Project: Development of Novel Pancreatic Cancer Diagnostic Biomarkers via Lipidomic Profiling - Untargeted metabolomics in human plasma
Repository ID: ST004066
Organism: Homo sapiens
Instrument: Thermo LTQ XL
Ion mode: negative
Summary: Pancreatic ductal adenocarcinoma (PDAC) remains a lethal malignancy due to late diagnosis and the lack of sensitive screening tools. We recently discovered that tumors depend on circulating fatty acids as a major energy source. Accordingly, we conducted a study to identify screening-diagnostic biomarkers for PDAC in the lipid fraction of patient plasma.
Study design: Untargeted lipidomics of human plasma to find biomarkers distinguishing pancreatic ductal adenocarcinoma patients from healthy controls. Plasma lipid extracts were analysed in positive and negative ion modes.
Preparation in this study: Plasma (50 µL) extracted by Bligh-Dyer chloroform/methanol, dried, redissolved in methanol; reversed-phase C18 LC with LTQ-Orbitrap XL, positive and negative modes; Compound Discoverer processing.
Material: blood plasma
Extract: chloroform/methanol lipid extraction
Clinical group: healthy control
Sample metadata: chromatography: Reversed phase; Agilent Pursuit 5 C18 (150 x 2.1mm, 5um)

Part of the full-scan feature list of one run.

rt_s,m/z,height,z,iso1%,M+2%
623,159.1,1.8e4,-,-,-
635,831.7,4.5e4,-,-,-
637,832.7,2.5e4,-,-,-
637,129.0,2.2e4,-,-,-
637,111.0,2.1e4,-,-,-
637,127.0,1.6e4,-,-,-
640,857.7,6.8e4,1,51,-
646,219.0,1.2e4,-,-,-
652,201.1,1.5e4,-,-,-
655,159.1,2.1e4,-,-,-
655,138.0,1.9e4,-,-,-
665,666.6,4.0e4,1,46,-
665,692.6,3.8e4,-,-,-
667,693.6,1.7e4,-,-,-
669,682.6,1.5e4,-,-,-
676,306.9,2.8e4,-,-,-
677,157.0,2.1e4,-,-,-
680,201.1,1.7e4,-,-,-
684,316.9,8.7e4,-,-,-
684,130.0,7.1e4,-,-,-
684,238.9,4.3e4,-,-,-
684,384.9,3.0e4,-,-,-
684,105.0,2.6e4,-,-,-
688,692.6,2.5e4,-,-,-
696,845.7,2.7e4,-,-,-
696,229.2,1.3e4,-,-,-
697,159.1,2.0e4,-,-,-
702,145.1,2.2e4,-,-,-
704,138.0,2.1e4,-,-,-
707,201.1,1.7e4,-,-,-
724,310.9,1.1e4,-,-,-
729,384.9,2.6e4,-,-,-
729,240.9,1.3e4,-,-,-
730,306.9,2.3e4,-,-,-
730,680.6,1.3e4,-,-,-
750,310.9,1.1e4,-,-,-
758,187.1,1.3e4,-,-,-
758,145.1,1.2e4,-,-,-
764,859.7,2.6e4,1,52,-
803,694.6,3.6e4,1,46,-
804,684.6,2.4e4,-,-,-
819,240.9,1.5e4,-,-,-
865,187.1,1.1e4,-,-,-
878,114.0,8.7e3,-,-,-
881,145.1,9.5e3,-,-,-
905,145.1,1.0e4,-,-,-
916,187.1,1.1e4,-,-,-
978,310.9,1.4e4,-,-,-
1008,374.9,1.4e4,-,-,-
1021,187.1,2.0e4,-,-,-
1028,147.0,8.3e4,-,-,-
1028,119.9,4.6e4,-,-,-
1043,240.9,3.8e4,-,-,-
1045,238.9,1.2e5,-,-,-
1045,170.9,6.4e4,-,-,-
1046,306.9,7.6e4,-,-,-
1048,384.9,1.1e5,-,-,-
1049,316.9,2.6e5,-,-,-
1049,249.0,5.4e5,-,-,-
1051,362.9,9.8e4,-,-,-
1051,378.9,9.1e4,-,-,-
1051,105.0,5.8e4,-,-,-
1053,227.0,4.0e5,-,-,-
1053,295.0,1.8e5,-,-,-
1055,159.0,6.0e5,1,13,16
1055,288.9,1.7e5,-,-,-
1055,273.0,8.1e4,-,-,-
1055,216.9,8.0e4,-,-,-
1055,304.9,9.6e4,-,-,-
1055,148.9,8.8e4,-,-,-
1057,232.9,8.6e4,-,-,-
1057,191.9,7.4e4,-,-,-
1059,127.0,5.5e4,-,-,-
1071,344.0,9.2e4,-,-,-
1075,147.0,1.7e5,-,-,-
1078,119.9,1.1e5,-,-,-
1088,306.9,6.9e4,-,-,-
1090,91.0,5.4e5,-,-,-
1092,169.0,5.3e4,-,-,-
1102,306.9,4.8e4,-,-,-
1119,232.9,6.8e4,-,-,-
1124,91.0,3.4e5,-,-,-
1124,306.9,9.3e4,-,-,-
1130,91.0,5.6e5,-,-,-
1139,232.9,4.8e4,-,-,-
1141,89.0,5.4e4,-,-,-
1147,169.0,8.0e4,-,-,-
1148,91.0,4.0e5,-,-,-
1148,306.9,8.7e4,-,-,-
1148,232.9,6.2e4,-,-,-
1156,232.9,4.4e4,-,-,-
1172,306.9,5.6e4,-,-,-
1178,147.0,4.2e4,-,-,-
1185,157.0,5.2e4,-,-,-
1187,147.0,5.4e4,-,-,-
